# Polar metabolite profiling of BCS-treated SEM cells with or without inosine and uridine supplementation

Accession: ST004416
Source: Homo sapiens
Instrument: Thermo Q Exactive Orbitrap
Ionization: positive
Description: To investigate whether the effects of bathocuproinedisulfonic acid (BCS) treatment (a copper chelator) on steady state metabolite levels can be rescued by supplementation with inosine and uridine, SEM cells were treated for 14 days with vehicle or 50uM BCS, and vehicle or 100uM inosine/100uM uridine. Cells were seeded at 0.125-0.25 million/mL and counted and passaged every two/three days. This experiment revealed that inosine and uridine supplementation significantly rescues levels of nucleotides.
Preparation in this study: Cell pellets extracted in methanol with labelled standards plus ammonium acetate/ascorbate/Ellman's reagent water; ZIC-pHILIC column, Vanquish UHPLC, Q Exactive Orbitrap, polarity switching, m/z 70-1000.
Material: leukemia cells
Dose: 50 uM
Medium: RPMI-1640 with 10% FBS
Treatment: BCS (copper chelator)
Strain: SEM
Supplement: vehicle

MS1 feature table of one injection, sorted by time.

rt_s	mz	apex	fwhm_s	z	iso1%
636	178.071	5.8e4	33	-	-
636	412.108	5.6e4	14	-	-
637	319.077	8.5e5	5	-	-
637	249.108	8.0e5	6	-	-
637	232.081	6.9e5	5	-	-
637	239.066	6.7e5	5	-	-
637	296.097	6.1e5	5	-	-
637	275.087	6.1e5	6	-	-
637	257.077	5.8e5	5	-	-
637	247.093	5.3e5	5	-	-
637	289.055	5.3e5	7	-	-
637	250.092	5.2e5	5	-	-
637	303.082	4.7e5	5	-	-
637	260.076	4.4e5	5	-	-
637	322.077	4.3e5	5	-	-
637	213.087	3.7e5	6	-	-
637	185.092	3.1e5	5	-	-
637	324.092	3.0e5	12	-	-
637	505.070	3.0e5	5	-	-
637	195.077	2.4e5	6	-	-
637	263.087	2.3e5	15	-	-
637	287.087	2.2e5	14	-	-
637	167.082	2.2e5	11	-	-
637	288.071	1.9e5	12	-	-
637	470.114	1.6e5	20	-	-
637	475.069	1.4e5	23	-	-
637	333.086	1.4e5	12	-	-
637	233.077	1.4e5	47	-	-
637	172.060	1.3e5	16	-	-
637	350.071	1.2e5	8	-	-
637	241.082	1.2e5	8	-	-
637	196.061	8.8e4	6	-	-
637	245.065	8.4e4	40	-	-
637	182.081	7.9e4	20	-	-
637	269.076	7.1e4	6	-	-
637	124.039	6.8e4	46	-	-
637	426.124	6.6e4	34	-	-
637	172.116	6.4e4	33	-	-
637	314.107	6.0e4	27	-	-
638	343.053	3.4e5	15	-	-
638	363.150	2.0e5	13	-	-
638	484.276	1.8e5	14	-	-
638	184.082	1.5e5	37	-	-
638	329.047	8.0e4	33	-	-
638	703.573	7.2e4	51	-	-
638	350.156	6.9e4	7	-	-
638	452.103	6.2e4	13	-	-
638	191.019	6.0e4	22	-	-
638	401.070	5.9e4	13	-	-
638	227.212	5.2e4	9	-	-
639	404.025	1.5e5	19	-	-
639	187.000	1.3e5	18	-	-
639	183.102	7.0e4	105	-	-
639	142.086	6.9e4	92	-	-
639	322.295	6.6e4	16	-	-
641	259.044	1.3e5	18	-	-
641	469.000	8.1e4	25	-	-
641	408.006	7.8e4	15	-	-
641	160.061	7.3e4	15	-	-
641	212.106	6.3e4	43	-	-
642	181.008	4.5e5	29	-	-
642	482.997	1.5e5	22	-	-
642	184.066	1.3e5	36	-	-
642	334.984	1.2e5	22	-	-
642	290.146	1.1e5	16	-	-
642	248.983	6.6e4	19	-	-
642	212.087	6.5e4	19	-	-
642	506.257	6.5e4	29	-	-
642	412.962	5.8e4	9	-	-
642	113.023	5.6e4	6	-	-
643	447.018	7.4e5	20	1	15
643	462.992	3.7e5	20	1	20
643	446.022	1.8e5	20	-	-
643	301.053	1.4e5	23	-	-
643	461.996	1.1e5	20	-	-
643	249.071	1.0e5	28	-	-
643	299.037	7.3e4	14	-	-
643	207.061	5.8e4	7	-	-
643	417.064	5.2e4	18	-	-
643	256.263	4.8e4	6	-	-
644	246.985	6.8e5	26	-	-
644	441.067	3.4e5	20	-	-
644	330.029	2.5e5	30	-	-
644	354.083	1.4e5	21	-	-
644	404.103	7.9e4	13	-	-
644	329.032	6.2e4	20	-	-
645	443.067	2.0e5	22	-	-
645	542.116	9.2e4	34	-	-
645	261.037	7.8e4	13	-	-
645	746.567	6.5e4	24	-	-
645	752.513	5.9e4	14	-	-
645	144.138	5.6e4	14	-	-
646	333.043	3.3e5	30	-	-
646	415.028	1.3e5	19	-	-
646	560.126	1.2e5	26	-	-
646	196.982	7.2e4	20	-	-
646	395.086	6.5e4	9	-	-
646	203.062	5.7e4	59	-	-
646	206.055	5.2e4	12	-	-
646	193.054	4.9e4	18	-	-
648	409.059	9.6e4	18	-	-
648	525.090	9.4e4	23	-	-
649	238.038	4.4e5	14	-	-
649	340.079	2.8e5	11	-	-
649	455.021	6.5e4	9	-	-
649	105.110	5.7e4	22	-	-
649	384.295	5.7e4	11	-	-
649	493.080	4.9e4	7	-	-
650	328.086	2.7e5	28	-	-
650	431.079	7.1e4	33	-	-
650	442.099	7.0e4	16	-	-
650	320.060	5.9e4	27	-	-
650	343.084	5.8e4	7	-	-
650	72.081	5.4e4	7	-	-
650	112.087	4.9e4	22	-	-
650	140.034	4.7e4	8	-	-
650	432.280	4.6e4	9	-	-
651	319.064	2.5e5	28	-	-
651	450.066	1.7e5	24	-	-
651	445.110	1.1e5	36	-	-
651	359.058	8.8e4	46	-	-
651	447.074	7.4e4	26	-	-
651	349.016	7.0e4	15	-	-
651	170.081	5.4e4	12	-	-
651	157.170	5.2e4	26	-	-
652	444.079	1.7e5	12	-	-
652	740.010	1.2e5	18	-	-
652	454.119	6.0e4	5	-	-
652	449.069	5.6e4	6	-	-
652	204.087	4.5e4	11	-	-
653	344.108	3.8e5	19	1	17
653	291.032	2.9e5	16	-	-
653	427.100	2.9e5	31	-	-
653	338.071	2.2e5	24	-	-
653	432.055	2.0e5	22	1	21
653	364.098	1.7e5	12	-	-
653	449.035	1.5e5	12	-	-
653	230.027	1.0e5	42	-	-
653	365.105	8.3e4	27	-	-
653	407.081	6.7e4	52	-	-
653	228.232	5.8e4	38	-	-
653	420.085	5.5e4	7	-	-
653	311.060	4.6e4	6	-	-
655	746.098	3.4e5	15	1	31
655	174.998	1.2e5	19	-	-
655	426.103	8.8e4	24	-	-
655	247.045	7.5e4	29	-	-
655	236.057	7.1e4	19	-	-
655	458.307	7.0e4	116	-	-
655	218.047	5.3e4	7	-	-
655	435.219	5.2e4	162	-	-
655	144.029	5.2e4	16	-	-
655	389.070	5.1e4	7	-	-
655	254.084	4.6e4	46	-	-
656	347.072	2.6e5	17	-	-
656	303.032	2.5e5	15	-	-
656	392.062	1.4e5	35	-	-
656	529.080	1.1e5	17	-	-
656	211.019	8.5e4	19	-	-
656	472.048	8.0e4	21	-	-
656	337.000	6.6e4	14	-	-
656	431.059	5.7e4	11	-	-
656	438.096	5.6e4	13	-	-
656	298.076	5.1e4	12	-	-
657	232.043	3.5e5	40	-	-
657	477.085	2.6e5	28	1	22
657	233.027	2.3e5	17	-	-
657	356.082	1.8e5	71	-	-
657	231.061	9.3e4	51	-	-
657	214.032	9.3e4	46	-	-
657	351.054	6.6e4	9	-	-
657	368.082	5.4e4	27	-	-
657	154.086	5.3e4	39	-	-
657	220.133	4.9e4	13	-	-
657	242.211	4.8e4	15	-	-
657	200.040	4.7e4	8	-	-
657	241.154	4.7e4	27	-	-
658	190.035	3.8e5	45	-	-
658	208.045	2.8e5	49	-	-
658	255.008	6.3e4	18	-	-
658	207.061	6.3e4	39	-	-
658	135.102	6.1e4	14	-	-
658	212.087	6.0e4	17	-	-
658	353.324	5.8e4	28	-	-
658	165.018	5.6e4	38	-	-
658	160.061	5.6e4	43	-	-
658	419.113	5.0e4	6	-	-
659	507.098	1.5e5	18	-	-
659	400.089	1.3e5	19	-	-
659	229.045	1.2e5	15	-	-
659	147.080	6.1e4	169	-	-
659	340.348	5.0e4	19	-	-
659	395.995	4.8e4	26	-	-
659	433.095	4.7e4	9	-	-
661	247.056	8.2e5	15	1	8
661	170.093	6.9e5	70	-	-
661	225.072	3.3e5	45	-	-
661	307.077	3.1e5	13	-	-
661	363.053	2.5e5	39	-	-
661	156.991	1.1e5	13	-	-
661	236.051	9.2e4	12	-	-
661	526.431	7.5e4	176	-	-
661	263.050	6.1e4	14	-	-
661	130.086	5.7e4	65	-	-
661	189.051	4.6e4	24	-	-
662	123.040	5.2e5	21	-	-
662	195.025	3.3e5	14	-	-
662	164.067	3.1e5	20	-	-
662	613.158	1.4e5	14	-	-
662	590.089	1.4e5	15	-	-
662	175.144	1.4e5	24	-	-
662	340.087	1.4e5	21	-	-
662	228.975	9.6e4	12	-	-
662	125.038	8.1e4	28	-	-
662	157.989	6.7e4	8	-	-
662	270.002	5.4e4	8	-	-
662	368.315	5.1e4	77	-	-
663	619.166	3.9e5	14	1	28
663	259.092	1.2e5	15	-	-
663	82.014	8.7e4	21	-	-
663	182.081	4.7e4	130	-	-
664	366.066	3.8e5	18	1	13
664	322.076	3.6e5	20	1	12
664	277.103	3.4e5	17	-	-
664	345.042	1.3e5	38	-	-
664	117.114	6.4e4	20	-	-
664	393.065	4.7e4	8	-	-
665	310.086	1.4e5	14	-	-
665	445.383	1.2e5	268	-	-
665	495.096	7.7e4	15	-	-
665	384.295	6.1e4	115	-	-
665	197.023	5.5e4	7	-	-
665	305.268	5.0e4	17	-	-
665	72.044	4.7e4	15	-	-
666	454.097	2.5e5	14	1	36
666	126.055	7.2e4	123	-	-
666	256.227	5.0e4	9	-	-
666	752.513	4.6e4	8	-	-
668	270.058	2.0e5	14	-	-
668	445.097	5.3e4	25	-	-
668	665.464	5.0e4	11	-	-
669	315.174	6.0e4	159	-	-
669	158.081	5.4e4	15	-	-
669	432.280	4.8e4	15	-	-
669	86.096	4.7e4	14	-	-
669	746.566	4.7e4	6	-	-
670	203.150	5.0e5	28	1	11
670	340.027	1.8e5	54	-	-
670	409.098	6.2e4	11	-	-
670	212.056	5.8e4	14	-	-
670	271.226	5.4e4	38	-	-
670	161.096	4.8e4	26	-	-
670	240.142	4.8e4	11	-	-
671	278.087	6.1e5	12	-	-
671	245.077	4.2e5	14	-	-
671	319.077	3.0e5	15	-	-
671	409.077	2.7e5	25	-	-
671	231.097	2.7e5	9	-	-
671	321.092	1.6e5	9	-	-
671	239.066	1.2e5	11	-	-
671	455.021	1.2e5	19	-	-
671	257.077	1.1e5	11	-	-
671	415.028	8.9e4	37	-	-
671	184.065	8.6e4	50	-	-
671	242.066	6.2e4	12	-	-
671	214.071	5.4e4	17	-	-
672	427.087	5.9e5	20	-	-
672	249.072	4.2e5	13	-	-
672	433.039	4.0e5	19	1	17
672	432.043	1.1e5	17	-	-
672	411.113	1.1e5	19	-	-
672	614.482	4.9e4	11	-	-
672	442.100	4.8e4	7	-	-
672	129.066	4.4e4	13	-	-
674	333.022	8.6e4	18	-	-
674	542.117	6.9e4	28	-	-
674	219.050	5.9e4	9	-	-
674	458.114	5.3e4	44	-	-
674	135.121	4.6e4	17	-	-
674	228.123	4.6e4	19	-	-
675	277.055	2.3e5	18	-	-
675	184.067	7.7e4	32	-	-
675	274.055	6.0e4	18	-	-
675	491.064	5.6e4	12	-	-
675	259.022	5.1e4	12	-	-
676	312.092	3.8e5	19	-	-
676	183.029	1.9e5	19	-	-
676	118.090	7.4e4	12	-	-
678	486.109	8.8e4	15	-	-
678	262.888	7.4e4	36	-	-
678	337.329	5.3e4	116	-	-
678	532.132	4.9e4	23	-	-
679	74.096	6.5e5	184	-	-
679	317.049	5.9e5	31	1	12
679	364.098	1.8e5	15	-	-
679	428.384	9.6e4	210	-	-
679	184.082	6.7e4	31	-	-
679	705.795	5.8e4	10	-	-
679	287.039	5.6e4	50	-	-
681	518.173	5.5e4	10	-	-
681	159.157	4.6e4	27	-	-
682	297.056	1.6e5	19	-	-
683	389.032	8.2e5	18	1	14
683	444.031	5.3e5	24	-	-
683	485.979	1.4e5	24	1	38
683	256.030	1.3e5	18	-	-
683	335.060	7.9e4	37	-	-
683	466.013	7.4e4	26	-	-
683	230.990	6.2e4	11	-	-
683	349.040	4.8e4	10	-	-
683	461.207	4.5e4	11	-	-
684	405.006	1.7e5	17	-	-
684	375.053	6.1e4	29	-	-
684	348.056	5.6e4	37	-	-
684	236.998	4.8e4	14	-	-
685	307.077	4.1e5	15	-	-
685	158.118	4.6e4	13	-	-
685	790.621	4.5e4	14	-	-
687	310.008	1.1e5	18	-	-
687	292.982	8.5e4	18	-	-
687	370.097	7.8e4	19	-	-
687	97.029	5.8e4	28	-	-
688	547.972	4.0e5	24	1	26
688	385.080	1.5e5	18	-	-
688	310.310	5.8e4	58	-	-
688	308.091	5.1e4	41	-	-
688	152.071	4.5e4	54	-	-
689	506.945	5.2e5	21	1	29
689	357.042	2.6e5	27	1	15
689	286.055	7.0e4	42	-	-
689	118.090	6.3e4	31	-	-
689	524.125	5.6e4	18	-	-
689	373.016	4.8e4	15	-	-
690	506.959	2.0e5	25	-	-
690	264.071	1.8e5	17	-	-
690	523.972	1.5e5	27	-	-
690	269.029	1.1e5	28	-	-
690	528.941	8.9e4	20	-	-
690	352.087	7.3e4	32	-	-
690	269.211	5.3e4	114	-	-
690	364.203	4.8e4	15	-	-
691	363.067	8.0e4	14	-	-
691	445.035	6.3e4	20	-	-
691	280.066	4.6e4	10	-	-
693	528.926	5.4e4	17	-	-
693	294.116	4.7e4	10	-	-
694	432.055	6.6e4	14	-	-
695	606.084	1.9e5	13	-	-
695	445.110	5.6e4	20	-	-
695	529.081	5.3e4	21	-	-
695	628.066	4.6e4	5	-	-
695	100.076	4.4e4	13	-	-
696	278.087	7.2e5	4	-	-
696	319.077	2.3e5	5	-	-
696	185.092	1.9e5	5	-	-
696	442.037	1.7e5	6	-	-
696	418.961	1.4e5	7	-	-
696	155.045	8.9e4	21	-	-
696	206.066	4.8e4	12	-	-
697	322.992	1.5e5	27	-	-
699	362.985	5.2e4	35	-	-
700	341.003	8.1e4	49	-	-
700	292.988	6.0e4	15	-	-
700	241.154	4.7e4	20	-	-
701	383.021	6.0e5	22	1	17
701	369.249	1.3e5	41	-	-
701	247.045	6.2e4	13	-	-
701	440.103	6.1e4	19	-	-
701	158.081	5.4e4	34	-	-
701	200.128	4.8e4	20	-	-
701	681.482	4.6e4	39	-	-
702	618.198	2.6e5	30	-	-
702	398.995	1.4e5	21	-	-
702	732.552	4.5e4	24	-	-
703	618.323	1.7e5	27	-	-
703	305.268	5.1e4	25	-	-
703	353.324	4.8e4	39	-	-
703	578.137	4.8e4	14	-	-
703	137.096	4.4e4	9	-	-
704	266.050	9.0e5	14	1	8
704	249.024	6.0e5	15	1	11
704	378.066	5.9e5	19	1	15
704	271.006	3.8e5	14	-	-
704	286.980	1.4e5	15	-	-
704	320.061	1.1e5	18	-	-
704	185.129	9.3e4	35	-	-
704	560.126	8.2e4	13	-	-
704	506.257	6.5e4	98	-	-
704	383.081	5.4e4	13	-	-
704	340.348	4.8e4	17	-	-
706	464.081	7.1e4	14	-	-
706	438.221	5.4e4	142	-	-
706	254.211	5.1e4	31	-	-
706	154.086	4.9e4	136	-	-
707	88.039	1.7e5	7	-	-
707	617.697	1.3e5	38	-	-
707	381.082	1.2e5	15	-	-
707	484.994	9.5e4	24	-	-
707	706.654	8.5e4	27	-	-
707	365.051	6.0e4	9	-	-
